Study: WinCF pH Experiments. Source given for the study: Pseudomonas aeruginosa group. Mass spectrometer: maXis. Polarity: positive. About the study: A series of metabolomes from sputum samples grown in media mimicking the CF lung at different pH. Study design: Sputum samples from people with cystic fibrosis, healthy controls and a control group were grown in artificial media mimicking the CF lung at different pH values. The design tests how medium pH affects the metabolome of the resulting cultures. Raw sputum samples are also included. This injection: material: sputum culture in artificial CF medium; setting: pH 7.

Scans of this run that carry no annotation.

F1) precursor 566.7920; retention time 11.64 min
102.0832/30;114.9958/38;117.1269/32;124.9741/27;129.1016/27;149.0651/31;179.0224/30;187.1188/34;190.1579/26;285.3245/31;447.5129/41;503.6796/26;506.7073/36;510.7120/86;520.7351/94;521.7418/40;529.5251/28;563.5527/35;563.7029/47;564.7590/64;564.8030/37;566.7847/100

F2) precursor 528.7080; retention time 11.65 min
109.1329/8;113.1527/7;133.1286/8;135.1549/7;147.1248/7;165.1402/8;168.2203/6;244.2094/7;301.2335/7;402.0302/10;479.6862/7;493.7092/10;494.7290/7;507.7234/15;508.7188/8;509.7392/7;512.6730/9;525.7402/48;526.5692/8;526.6980/28;526.7405/52;528.7086/100

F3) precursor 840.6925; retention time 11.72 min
68.9505/5;184.0817/8;207.1164/5;235.1040/6;279.0991/51;280.0344/5;290.1504/5;297.1093/100;298.1149/15;299.1159/12;336.1587/13;337.1626/8;409.2421/15;410.2456/12;466.5548/5;467.3052/5;482.5636/7;510.5831/6;652.5105/5;662.7021/5;836.6798/6;840.7007/6

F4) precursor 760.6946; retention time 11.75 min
99.0907/6;124.1026/6;163.0998/7;164.0329/6;166.1299/5;184.0999/100;185.0998/5;222.1216/6;264.3209/5;271.0274/5;319.3155/6;355.1152/5;395.4688/5;424.4903/5;431.5107/6;467.3896/5;523.6685/5;538.6806/5;589.5771/5;688.7261/11;690.7509/8;760.7046/9

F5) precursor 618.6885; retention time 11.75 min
133.1038/12;166.1200/30;167.0973/13;167.1461/14;240.3035/12;249.1885/13;250.2881/20;256.2986/23;264.3067/52;268.3044/16;282.3214/24;283.3011/23;289.3299/12;291.1656/14;291.2689/14;298.3656/13;380.4065/13;406.4313/15;436.8792/13;548.6417/14;616.6813/13;618.6874/100

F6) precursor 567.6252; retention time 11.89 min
149.0238/4;252.2690/12;254.2827/7;264.2676/100;265.2708/15;282.2790/18;282.3140/28;283.2910/4;283.3181/12;284.2924/7;292.2997/5;452.4835/7;510.5623/13;511.5721/4;520.5790/9;567.6205/4

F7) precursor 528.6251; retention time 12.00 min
135.0252/12;162.1088/11;183.1434/11;206.1566/13;217.1399/11;223.2343/10;239.2632/11;255.3228/17;268.3383/11;272.3297/14;273.3347/13;282.3531/17;283.3479/15;293.2456/10;301.1864/10;307.3101/10;491.5880/11;525.4825/10;525.6578/100;526.3046/11;526.6571/44;528.6276/86

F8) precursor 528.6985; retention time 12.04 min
207.1824/7;210.0655/7;252.9435/7;253.2092/6;286.1694/6;317.3059/6;335.3511/6;421.4579/8;466.6699/7;469.6853/6;482.5116/7;484.6626/6;494.6918/7;497.2257/6;507.7073/9;508.6946/6;512.9395/7;513.3448/6;525.6445/6;525.7319/42;526.7292/21;528.6986/100

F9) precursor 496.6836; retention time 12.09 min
478.6629/10;479.6678/5;493.6871/11;494.7026/100;496.6848/86

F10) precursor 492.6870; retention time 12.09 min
97.1274/3;122.0241/3;123.0783/4;133.1255/4;147.0394/3;163.0405/4;201.1480/3;254.1201/4;283.1059/4;371.1770/3;420.4935/4;445.4429/3;462.3565/3;464.6559/4;476.6581/3;478.6596/6;479.4445/4;490.0019/4;490.6660/8;490.7058/4;492.6873/100

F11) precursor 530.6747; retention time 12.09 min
95.1096/10;124.1193/12;133.1164/12;137.0979/9;220.2000/10;270.3311/11;277.2590/8;325.2296/9;357.1328/9;359.3114/10;369.4478/13;397.2319/10;417.7990/9;466.5425/8;509.6917/9;521.1197/10;527.6207/8;528.0775/9;528.2146/13;528.6076/12;528.6949/100;528.8088/8

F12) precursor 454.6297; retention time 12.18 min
97.1285/100;111.1114/41;124.1228/36;129.1271/46;151.1898/43;164.0567/49;219.2799/60;226.0615/55;233.2197/43;235.7770/48;242.2932/36;344.2771/46;368.7450/48;372.3347/60;432.2467/40;437.6992/49

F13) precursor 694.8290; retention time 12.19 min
95.1164/8;132.1401/10;171.0692/9;194.1350/9;195.1918/8;274.9758/8;297.3627/14;348.1651/9;383.2549/8;441.5342/9;456.5189/8;480.7040/9;483.6630/9;549.7509/8;551.6778/8;593.8169/7;690.7705/8;690.9785/16;691.8538/9;691.9835/20;692.7969/9;694.8305/100

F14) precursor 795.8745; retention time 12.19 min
163.0524/12;178.1753/12;193.1777/12;216.9925/12;221.0646/11;221.1799/10;231.1929/10;235.1943/10;261.2491/12;441.3546/11;453.1819/18;467.6646/11;482.6605/13;508.6920/100;509.6999/35;510.6944/25;512.2811/11;516.7230/10;522.7585/14;589.8315/11;653.7473/12;728.8187/10

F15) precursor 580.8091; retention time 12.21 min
109.1344/25;123.1522/22;195.0183/24;269.1767/23;277.3003/21;352.3908/25;482.6667/21;492.6970/66;493.7042/31;494.7043/21;508.7002/31;509.7051/20;510.7116/24;520.7321/100;521.7455/33;562.7589/48;564.7540/28;564.8060/21;578.6870/23;578.8183/23;578.8537/27;580.8077/23

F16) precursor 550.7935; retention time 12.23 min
97.1353/6;137.1452/6;309.2606/7;461.3928/6;464.6584/16;489.0585/7;492.6948/23;492.7435/6;493.6952/12;493.9421/7;508.6979/100;509.7044/40;510.7103/24;511.7070/13;511.7701/8;519.1047/7;520.7363/10;521.7432/6;534.7268/11;548.7064/11;548.7457/11;550.7939/100

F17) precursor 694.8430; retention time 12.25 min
132.1429/10;156.1913/11;177.1667/10;189.1711/13;190.1595/11;190.1815/12;191.1588/10;193.0767/11;205.2580/10;283.2620/14;309.1828/11;467.7000/18;482.6732/13;483.6780/10;599.7239/13;652.7911/14;654.7881/10;691.1558/16;692.0098/21;692.8005/10;692.8468/10;694.8443/100

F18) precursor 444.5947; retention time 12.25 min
55.9891/69;106.0980/81;124.1276/100;125.1197/78;137.1697/46;167.0864/65;181.1530/49;186.1372/53;203.2350/54;209.8983/52;216.7979/40;301.2981/29;310.9086/51;338.3194/48;343.2742/66;344.2806/71;363.3361/64;375.2021/31;399.3512/49;403.4380/52;414.0250/47

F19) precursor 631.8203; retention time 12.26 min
111.1263/7;122.1355/7;123.1297/10;123.1571/6;124.0760/11;124.1246/100;125.1225/14;125.1486/9;154.1753/6;159.0141/7;207.0049/7;283.3557/7;323.3744/5;327.2831/5;349.3790/7;351.3923/6;482.6768/6;508.7049/7;509.7206/6;510.7201/8;628.8102/10;629.6081/9

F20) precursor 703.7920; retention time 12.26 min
97.1044/8;115.1098/8;124.1298/8;132.0469/8;135.0435/7;143.1097/8;143.8670/7;184.0437/8;184.1294/100;184.1610/8;185.1340/14;194.2332/7;291.3141/12;335.3675/7;339.3881/9;374.3861/8;420.3394/8;480.7053/7;492.7054/8;506.7181/8;686.7723/8;703.7859/8

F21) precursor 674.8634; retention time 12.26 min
123.8310/10;124.1235/12;125.1442/14;133.1572/10;164.1442/10;165.1508/13;166.1491/100;167.1500/11;168.1340/13;168.1624/14;305.3076/11;331.2912/9;377.3387/11;377.3657/11;385.3012/11;399.3393/10;453.2845/10;481.5164/12;617.7102/12;671.8159/10;672.8328/27;674.8641/30

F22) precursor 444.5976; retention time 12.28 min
118.1207/100;121.0973/72;123.1317/75;133.1308/63;134.1444/75;168.1870/91;205.1145/71;221.2662/71;223.1986/84;242.0311/78;271.2775/75;281.2569/78;308.2178/84;309.2623/56;363.4415/56;371.7550/75;386.1244/62;401.4750/53;402.4357/74;438.2862/56;442.4625/56;442.5085/87

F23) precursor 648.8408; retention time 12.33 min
109.1378/20;115.1228/22;121.1425/23;135.1633/26;137.1631/19;138.1825/23;139.1217/20;141.1500/20;143.1265/35;187.1676/27;218.0393/32;239.2378/28;261.2790/21;279.3229/21;483.6924/23;591.6843/20;617.1810/25;630.8338/23;631.8286/22;645.7434/20;645.8265/30;646.8347/100

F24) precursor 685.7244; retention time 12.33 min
118.1264/12;147.1723/10;164.0735/13;177.1861/12;205.2536/10;248.2063/13;249.2285/12;285.1647/10;427.4539/10;433.5135/12;473.5363/10;503.5734/10;520.7969/14;527.4103/12;617.7154/100;618.7192/22;620.7275/10;623.7477/11;670.8476/11;683.6448/12;683.8228/13;683.9354/17

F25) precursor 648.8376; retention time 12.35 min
101.1046/25;111.0001/26;139.1346/33;140.1260/25;141.1091/29;141.1438/32;143.1260/26;148.1185/32;149.1754/30;156.1985/26;219.9682/25;257.2281/30;282.0226/25;309.3690/25;524.7458/27;600.8203/25;617.0591/25;630.8275/63;645.6469/28;646.7448/26;646.8403/100;648.8376/50

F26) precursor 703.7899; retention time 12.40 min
116.1165/7;135.0426/8;180.1559/8;182.0717/7;184.1284/100;185.1346/7;199.2046/9;205.1694/8;345.2213/8;482.6909/9;493.3226/7;503.6696/7;508.6949/12;510.7201/9;557.8649/8;569.5001/8;620.7141/8;622.2208/9;643.7261/7;644.7628/7;700.8557/8;701.8745/10

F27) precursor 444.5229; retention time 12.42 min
105.0128/4;109.1163/4;124.1077/3;153.1157/3;175.0226/3;231.1606/3;233.0687/3;245.1891/3;259.2019/3;283.2266/4;316.1173/3;332.9590/5;351.9212/3;357.2181/3;377.3206/3;387.3062/2;399.2355/2;399.4183/3;437.1849/2;442.4004/3;442.9274/3;444.5234/100

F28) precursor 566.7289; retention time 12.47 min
125.1581/16;151.1021/17;152.0297/17;239.2394/19;256.3153/20;264.3250/22;268.3201/18;279.2772/16;282.3470/39;284.3547/100;285.3586/27;506.6740/33;508.6704/19;509.6586/27;510.6767/66;511.6765/17;511.6933/34;520.7038/26;521.7070/22;563.4959/16;563.6989/24;564.7767/38

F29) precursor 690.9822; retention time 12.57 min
124.1248/42;166.1844/27;186.1980/20;311.3785/23;337.3762/26;339.3877/19;353.3997/20;366.3315/26;413.4736/31;480.6864/21;482.6698/53;494.7159/23;508.6853/22;510.3424/27;510.7020/47;512.7076/23;551.6675/19;563.6768/20;673.7675/22;687.8773/21;688.8659/100;690.9814/89

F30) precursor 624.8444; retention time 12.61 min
118.1188/41;140.1509/36;167.1592/41;181.1696/35;228.0195/41;242.2084/36;245.2968/35;248.1198/38;333.2867/41;343.3500/39;369.4114/60;371.4394/41;492.6957/61;508.6886/48;509.7010/89;510.7044/48;520.7268/100;521.7264/44;536.7365/35;568.7416/36;621.7556/51;622.2024/57

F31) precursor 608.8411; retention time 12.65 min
107.1132/25;109.1343/59;122.1431/23;295.9577/27;313.3588/43;467.2142/27;482.6694/26;494.7204/24;510.7015/23;511.7107/42;520.7292/100;521.7287/34;522.7376/31;522.7488/44;554.7362/24;572.1024/26;590.7258/24;590.7812/27;592.8442/23;605.7686/37;606.7280/59;608.8471/37

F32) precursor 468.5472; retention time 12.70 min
138.1469/4;202.2527/5;240.2823/15;242.3011/8;244.2790/4;254.3013/7;268.3159/8;272.2036/4;272.3197/5;282.3341/5;450.5346/7;451.5378/6;466.2186/5;466.5659/100;468.5454/58

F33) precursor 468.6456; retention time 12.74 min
110.9870/5;130.1313/5;137.1333/6;153.0377/5;171.0108/6;238.1565/8;262.2155/5;325.2560/5;338.9138/5;354.7636/5;356.6797/6;376.3481/7;391.3986/6;402.3735/6;407.4782/6;412.1590/5;425.4712/5;445.7523/5;465.4028/7;466.4584/6;466.6678/100;466.7934/5

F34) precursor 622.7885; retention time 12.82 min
109.1328/42;115.1199/62;123.0875/42;131.1059/42;141.1078/44;148.1219/40;180.1138/44;184.1572/46;285.3323/39;305.3651/44;319.3111/39;369.4183/56;385.4114/43;478.1279/46;483.6823/42;518.7413/42;520.7302/80;521.7277/49;604.7834/69;605.7795/100;606.8285/47;619.7759/82

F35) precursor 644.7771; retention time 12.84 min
54.0193/12;92.0750/7;105.1266/9;109.1058/14;124.1198/7;133.1053/9;146.0988/7;151.1398/8;158.1534/10;163.1375/8;166.1373/8;253.1899/8;262.3214/8;307.2694/11;311.0085/10;391.4769/8;480.7484/9;482.6653/15;510.6998/17;600.7264/8;625.7053/8;644.7736/100

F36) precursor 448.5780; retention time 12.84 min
123.1228/35;123.1515/55;123.1669/56;124.1197/100;165.1599/53;180.1591/62;199.1208/90;221.1635/49;233.1147/40;239.2067/55;253.1931/43;283.2071/67;321.2237/38;327.2810/40;337.3963/37;341.3665/49;343.3161/47;379.4047/47;391.1858/50;392.2049/33;429.4291/49;446.0920/33

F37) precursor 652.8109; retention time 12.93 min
77.8742/54;119.1242/99;137.1715/48;141.1443/56;151.1655/41;167.1498/54;169.1400/46;204.2070/47;212.2220/42;219.2358/62;268.1386/45;333.4011/41;468.6756/52;510.7105/89;520.7487/41;522.7513/70;536.7256/100;545.5637/48;634.7966/46;643.1212/42;649.9299/42;650.8551/46

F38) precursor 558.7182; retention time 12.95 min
207.2288/5;212.0590/6;261.1774/5;288.3605/5;335.3885/5;349.8538/5;365.2815/5;411.1478/5;442.4480/6;473.6841/5;480.6762/6;483.4917/5;512.5223/6;529.1416/8;535.4440/6;540.7151/7;550.6490/5;555.7114/5;555.7421/8;556.7395/15;556.8619/6;558.7181/100

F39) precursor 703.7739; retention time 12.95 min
109.1083/6;112.8614/7;124.1210/16;125.0370/6;146.0201/7;148.8104/5;166.1442/48;167.1473/11;168.1054/6;169.1678/5;170.1726/6;184.1250/100;185.1265/9;223.2062/5;291.3391/6;317.2218/6;339.3799/5;494.7051/12;536.7393/6;596.7640/7;646.8045/5;701.8057/7

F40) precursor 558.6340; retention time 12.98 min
108.1039/6;111.1091/6;117.1119/8;124.1061/7;124.1415/8;133.1020/7;140.1138/6;221.1255/6;243.0366/8;254.3153/7;279.1593/7;281.1091/8;303.2331/6;365.1093/8;393.9413/8;497.4944/6;498.3905/6;540.6318/7;556.6078/8;556.6486/29;556.8539/6;558.6338/100

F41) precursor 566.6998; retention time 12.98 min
127.1654/11;177.8007/11;186.2215/11;226.1376/10;233.2144/13;240.8967/11;254.3119/13;264.3054/13;266.8231/10;268.3315/13;282.3151/10;282.3509/100;284.3323/54;285.3371/19;286.3361/10;300.3356/16;365.3487/10;408.2015/10;520.6534/38;549.7369/11;564.6945/22;566.7004/43

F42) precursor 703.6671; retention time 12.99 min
124.1045/8;125.0158/6;132.1177/5;142.8591/4;149.1061/4;151.1668/5;164.1386/5;166.1180/45;167.1226/10;184.0977/100;185.0988/13;256.9933/6;260.9875/4;380.2833/5;487.5063/5;494.7048/6;508.1303/6;522.6735/6;561.6162/4;645.6733/8;700.7304/4;701.7087/8

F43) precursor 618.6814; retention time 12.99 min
143.1111/11;165.1104/14;217.1819/11;247.3042/13;252.3026/18;256.3006/11;262.2963/12;264.3045/100;265.2851/17;266.3168/13;282.3168/14;283.2262/12;303.1881/12;403.4040/12;416.3998/12;592.4142/11;615.6960/18;615.7317/12;616.5610/12;616.6495/25;616.6978/12;618.6791/55

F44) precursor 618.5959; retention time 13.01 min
111.0852/12;117.0891/11;119.0395/10;123.1186/10;139.0867/12;144.1106/9;175.1091/10;205.1170/10;252.2704/14;254.2514/10;256.2576/17;264.2670/100;282.2827/22;284.2951/11;291.2245/10;335.1535/11;373.0933/12;604.5990/14;615.6065/11;616.5422/10;616.6055/10;618.5927/48

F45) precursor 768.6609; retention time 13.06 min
76.8799/11;119.1014/12;124.0335/18;124.0556/11;164.0284/45;177.1340/17;184.0975/24;187.1729/12;203.2094/10;230.1747/15;231.1578/15;234.2365/11;341.3532/38;342.3556/17;361.3144/13;625.6049/42;626.6085/25;627.6227/100;628.6276/49;629.6286/15;711.6148/12;766.6403/13

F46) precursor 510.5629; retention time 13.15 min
99.8817/11;129.0609/13;142.0975/17;158.9673/15;186.9136/14;207.0188/11;254.2853/27;258.2796/34;259.2794/12;272.2933/11;282.3161/26;284.1161/11;286.3083/12;287.3081/12;337.1238/15;366.2050/14;463.3242/12;465.1831/12;478.2428/11;508.1884/11;508.5781/51;510.5655/100
